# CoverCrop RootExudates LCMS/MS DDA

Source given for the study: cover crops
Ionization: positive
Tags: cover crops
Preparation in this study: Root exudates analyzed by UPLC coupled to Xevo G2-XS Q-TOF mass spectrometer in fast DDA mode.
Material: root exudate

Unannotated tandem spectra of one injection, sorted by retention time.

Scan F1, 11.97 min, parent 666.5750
116.081 9
140.067 6
175.139 7
203.141 5
277.217 6
281.251 6
283.267 100
284.267 7
308.934 16
309.280 38
310.281 10
311.303 10
327.187 7
376.677 6
405.279 11
446.813 7
467.986 11
503.871 6
531.204 5
549.384 11
619.317 6
625.218 6

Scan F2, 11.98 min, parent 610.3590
109.096 24
195.028 25
242.075 22
256.234 24
256.243 18
283.250 27
283.267 100
284.273 25
286.210 28
312.289 42
322.333 21
329.673 21
374.747 24
442.197 20
459.144 22
498.317 27
507.335 20
535.349 20
548.542 20
565.340 42
584.315 29
610.361 21

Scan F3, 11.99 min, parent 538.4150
117.090 38
124.083 43
133.094 43
174.989 40
177.121 79
223.154 38
227.176 38
232.095 47
234.990 62
235.052 40
291.061 38
361.079 43
367.199 70
435.273 100
443.302 40
456.464 40
512.313 40

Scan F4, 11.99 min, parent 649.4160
74.072 38
191.010 29
267.103 40
277.872 30
285.834 37
295.898 29
411.775 52
419.133 57
420.278 44
436.484 43
440.888 32
449.335 100
513.290 37
534.374 38
562.266 32
587.482 81
604.342 68
604.941 33
605.407 33
614.273 32

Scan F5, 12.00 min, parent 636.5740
69.069 6
110.063 6
117.091 12
161.131 6
165.104 7
192.920 6
239.195 10
246.079 6
281.242 7
283.264 80
283.278 12
284.264 6
289.170 13
295.101 13
309.279 100
310.288 14
310.310 7
311.300 12
328.338 10
354.324 6
367.028 9
376.178 8
376.966 6
383.026 6
415.467 7
417.387 7
463.304 9
502.368 6
511.974 7
555.521 7
596.449 6
607.337 6
609.410 25

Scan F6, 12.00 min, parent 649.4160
99.085 57
119.953 83
175.033 60
277.908 57
289.184 97
311.326 51
315.199 63
377.301 91
378.198 66
460.350 89
632.256 100
646.674 97

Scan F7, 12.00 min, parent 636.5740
101.060 22
123.937 12
200.953 12
238.996 14
283.264 100
283.277 56
284.273 37
290.948 12
309.277 95
311.280 11
312.295 14
320.883 14
329.175 12
342.142 12
351.939 11
353.354 13
480.459 14
485.337 12
486.952 11
498.336 11
566.650 11
597.373 14
607.430 33
625.732 17
629.166 11

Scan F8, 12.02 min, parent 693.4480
95.082 38
110.111 42
243.951 36
256.811 40
309.270 100
310.285 36
367.193 36
377.244 42
379.338 40
390.203 70
408.897 46
502.318 42
518.305 58
581.031 38
603.497 42
606.043 50
611.505 44
614.876 64
631.461 50
677.492 36

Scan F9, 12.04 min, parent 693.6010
98.100 61
145.082 28
177.116 39
241.191 100
269.225 31
309.284 28
315.192 30
345.221 28
364.129 28
370.293 33
385.382 30
414.882 28
427.345 31
462.905 28
490.345 38
516.335 33
551.389 39
589.091 45
601.329 38
609.353 28
652.357 30
653.155 38
679.075 33

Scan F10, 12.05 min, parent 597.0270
83.089 66
107.087 57
220.139 51
328.928 77
368.197 71
376.315 60
383.035 51
394.973 57
433.177 100
463.191 60
474.303 63
579.336 66

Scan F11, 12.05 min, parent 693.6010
177.020 10
191.180 12
207.123 14
273.172 12
377.219 10
407.192 11
443.468 16
466.211 19
495.427 12
513.031 15
555.203 13
564.567 13
572.157 10
588.386 14
623.356 13
627.329 15
630.354 11
650.202 12
658.579 10
679.784 10
682.207 11
685.428 11
693.605 100

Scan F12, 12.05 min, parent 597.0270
141.052 71
177.025 65
213.154 88
258.041 53
262.108 53
269.234 68
319.230 56
353.288 59
360.189 59
376.962 59
391.215 100
471.227 53
488.234 53
515.036 77
517.237 62
523.159 53
581.612 53
